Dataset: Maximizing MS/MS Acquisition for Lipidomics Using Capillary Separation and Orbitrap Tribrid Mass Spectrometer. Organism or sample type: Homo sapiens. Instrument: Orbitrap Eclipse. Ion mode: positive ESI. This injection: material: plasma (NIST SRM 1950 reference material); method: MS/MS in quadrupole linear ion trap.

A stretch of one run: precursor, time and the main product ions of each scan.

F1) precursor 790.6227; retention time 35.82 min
86.0561 (5), 184.1290 (100), 185.0460 (22), 186.0540 (12), 731.4991 (5)

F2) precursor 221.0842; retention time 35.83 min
56.9371 (7), 74.9850 (7), 91.0331 (18), 93.0331 (8), 109.1030 (4), 111.0970 (3), 121.0740 (5), 135.0900 (4), 139.0690 (3), 148.9810 (100), 162.9080 (5), 167.0940 (3), 177.0110 (9), 209.0480 (5)

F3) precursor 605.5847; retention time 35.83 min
81.0160 (8), 82.9590 (11), 95.0051 (8), 109.1351 (8), 254.1031 (6), 266.1731 (13), 299.2340 (58), 300.2271 (47), 346.3030 (51), 347.3180 (77), 473.9331 (6), 540.3640 (7), 571.5930 (100), 588.6151 (8)

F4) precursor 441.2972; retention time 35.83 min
81.0640 (4), 95.1010 (3), 99.0740 (100), 108.9710 (4), 152.9740 (5), 158.9630 (11), 180.8980 (5), 315.1530 (4), 351.7831 (4), 352.2111 (35), 381.4310 (11), 385.1950 (6)

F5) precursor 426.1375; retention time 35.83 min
85.0380 (8), 101.0320 (18), 184.0741 (8), 210.0570 (6), 228.9290 (22), 236.0440 (4), 247.0491 (4), 355.7910 (100), 356.9110 (7), 357.9450 (5), 369.6720 (8), 383.7340 (10), 408.0010 (5), 409.3410 (7)

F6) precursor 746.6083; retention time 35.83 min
146.9211 (5), 184.0750 (100), 185.0780 (18), 286.3071 (5), 287.1530 (8), 623.4681 (10)

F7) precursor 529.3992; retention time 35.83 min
86.0731 (8), 99.0030 (4), 103.0241 (4), 104.0660 (86), 105.0490 (26), 127.0810 (11), 168.1950 (3), 184.1420 (100), 185.0420 (41), 225.1780 (4), 369.2960 (42), 471.2941 (4), 495.4190 (7), 512.3990 (22)

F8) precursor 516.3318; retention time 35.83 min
56.9340 (10), 84.8710 (9), 88.0730 (20), 89.0511 (11), 119.0720 (100), 133.1380 (10), 134.9251 (14), 155.1260 (14), 327.1990 (96), 355.3091 (58), 417.2510 (9), 460.4581 (10), 498.3980 (15), 499.3280 (12)

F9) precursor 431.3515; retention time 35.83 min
57.0520 (15), 73.0140 (22), 90.9670 (12), 132.9870 (18), 151.0210 (22), 165.0820 (34), 166.1310 (17), 167.0430 (100), 202.8671 (12), 207.1501 (25), 344.8920 (26), 359.0560 (21), 361.0951 (71), 413.2531 (23)

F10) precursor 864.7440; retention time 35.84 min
111.0000 (18), 184.1160 (100), 239.2291 (11), 254.2191 (14), 259.1290 (11), 265.1060 (12), 549.6100 (12), 577.4270 (22), 590.4840 (12), 591.4960 (13), 604.5230 (11), 681.6410 (27), 805.4960 (18), 811.8440 (14)

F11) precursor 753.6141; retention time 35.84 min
86.0680 (4), 184.0710 (100), 185.0800 (30), 185.9881 (13), 570.5700 (8)

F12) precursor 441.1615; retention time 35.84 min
99.0441 (100), 110.8860 (4), 153.1060 (5), 159.1470 (9), 181.1250 (7), 199.0100 (5), 217.1940 (5), 265.2141 (6), 315.1450 (9), 352.1471 (25), 356.9740 (7), 370.7630 (5), 381.2030 (5), 385.1580 (6)

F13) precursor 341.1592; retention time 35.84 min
54.9600 (14), 56.9210 (16), 68.9760 (3), 71.0090 (7), 73.0451 (79), 75.0080 (6), 81.0510 (7), 85.0130 (6), 91.0360 (68), 95.0790 (7), 98.9850 (100), 109.1310 (5), 285.2020 (4), 325.0421 (26)

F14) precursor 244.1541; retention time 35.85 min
54.9361 (88), 73.0650 (22), 83.0991 (100), 84.9580 (8), 97.0420 (6), 111.9220 (9), 114.0450 (5), 122.9590 (4), 159.8920 (20), 163.0790 (5), 170.0331 (6), 188.0090 (5), 216.0650 (16), 226.1370 (13)

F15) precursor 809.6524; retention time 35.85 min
86.0480 (7), 146.9710 (5), 184.0401 (100), 185.0141 (15), 604.5870 (3), 626.6190 (22), 750.5601 (15)

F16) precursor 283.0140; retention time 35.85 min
54.9650 (10), 88.1011 (35), 142.0220 (100)

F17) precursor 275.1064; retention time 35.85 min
56.9600 (14), 104.9751 (100), 110.9361 (14), 121.1630 (17), 123.1271 (29), 135.1350 (13), 147.1020 (13), 149.0710 (20), 163.0820 (11), 197.0320 (60), 201.1790 (18), 215.0220 (12), 256.9950 (16), 257.3000 (15)

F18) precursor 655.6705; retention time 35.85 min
267.2330 (6), 284.1760 (7), 285.3351 (13), 286.2850 (4), 314.2231 (3), 504.8981 (5), 513.7531 (4), 528.9870 (6), 532.3880 (3), 555.8920 (11), 582.3221 (4), 635.7141 (9), 637.6960 (100), 638.2870 (13)

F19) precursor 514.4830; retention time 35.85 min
88.0330 (100), 100.1180 (10), 110.9481 (4), 119.1421 (3), 357.0100 (10), 375.2050 (3), 384.7020 (24), 385.2030 (5), 399.1911 (4), 399.7490 (4), 402.4550 (7), 427.1211 (6), 430.3310 (3), 496.2971 (4)

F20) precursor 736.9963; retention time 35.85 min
229.0091 (36), 356.9750 (43), 426.8421 (70), 437.1931 (40), 468.8410 (38), 491.4190 (32), 496.1020 (34), 510.9140 (82), 514.8980 (34), 525.9401 (63), 549.4380 (64), 552.9720 (76), 577.6760 (45), 658.8301 (100)

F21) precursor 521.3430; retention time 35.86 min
69.0190 (10), 95.0900 (11), 102.1160 (13), 104.0770 (62), 105.1450 (22), 123.1390 (10), 149.1130 (10), 184.0270 (100), 184.9950 (36), 301.0370 (12), 391.8631 (15), 485.4531 (12), 503.2760 (13), 503.6001 (18)

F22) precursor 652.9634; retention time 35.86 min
266.2560 (13), 284.3151 (24), 302.2820 (6), 368.4240 (15), 510.9231 (4), 553.0270 (4), 616.6880 (6), 634.7420 (100)

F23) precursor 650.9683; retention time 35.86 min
252.3020 (9), 264.2820 (100), 282.3000 (18), 382.7930 (9), 424.7881 (7), 466.8290 (12), 481.7791 (4), 508.9670 (12), 523.9091 (8), 550.9800 (18), 582.9401 (4), 632.6610 (15)

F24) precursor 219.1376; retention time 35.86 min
44.9111 (13), 54.9870 (10), 55.9450 (6), 83.0680 (11), 84.0630 (8), 100.1011 (100), 101.0170 (14), 111.0810 (22), 111.9980 (27), 129.0880 (8), 154.9670 (16), 156.0720 (30), 174.0320 (16), 203.1371 (7)

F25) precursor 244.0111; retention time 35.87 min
54.9561 (69), 73.0110 (26), 83.0340 (100), 97.1020 (4), 111.9320 (5), 114.0350 (3), 141.0251 (4), 159.9190 (14), 162.1480 (3), 188.0741 (6), 198.0931 (6), 215.9870 (10), 226.1180 (10)

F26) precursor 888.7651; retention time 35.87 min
86.0150 (9), 94.9891 (21), 109.0780 (21), 111.0990 (10), 183.9650 (23), 341.3121 (11), 575.6200 (12), 589.5770 (100), 591.5681 (72), 601.4620 (79), 601.8250 (35), 615.5060 (11), 617.4670 (11), 628.5720 (12)

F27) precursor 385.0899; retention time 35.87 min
72.9990 (14), 91.0441 (11), 99.0480 (16), 102.0880 (7), 149.0340 (12), 167.0251 (11), 221.0921 (38), 225.0141 (77), 226.9491 (12), 239.0380 (37), 244.0690 (4), 295.0610 (12), 299.0330 (17), 356.7620 (100)

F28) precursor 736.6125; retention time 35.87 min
183.9541 (100), 185.0091 (28), 186.0660 (15), 212.9910 (19), 228.9400 (42), 449.3930 (49), 463.3360 (21), 495.1410 (14), 495.5731 (14), 549.5820 (24), 551.3610 (28), 577.5110 (32), 607.4310 (24), 663.4711 (13)

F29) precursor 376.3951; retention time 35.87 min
56.9890 (34), 81.0110 (29), 109.0791 (36), 123.1470 (30), 135.0020 (31), 147.1471 (53), 161.0960 (52), 201.1850 (23), 215.1390 (18), 242.9820 (17), 267.2380 (22), 340.7890 (20), 341.3900 (100), 358.2591 (28)

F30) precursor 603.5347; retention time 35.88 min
66.9830 (41), 68.9311 (71), 81.1021 (72), 83.0670 (33), 85.0801 (39), 95.0230 (100), 97.0891 (48), 109.1090 (89), 121.0280 (28), 135.1780 (26), 149.1040 (47), 265.2010 (42), 385.8070 (26), 512.9100 (29)
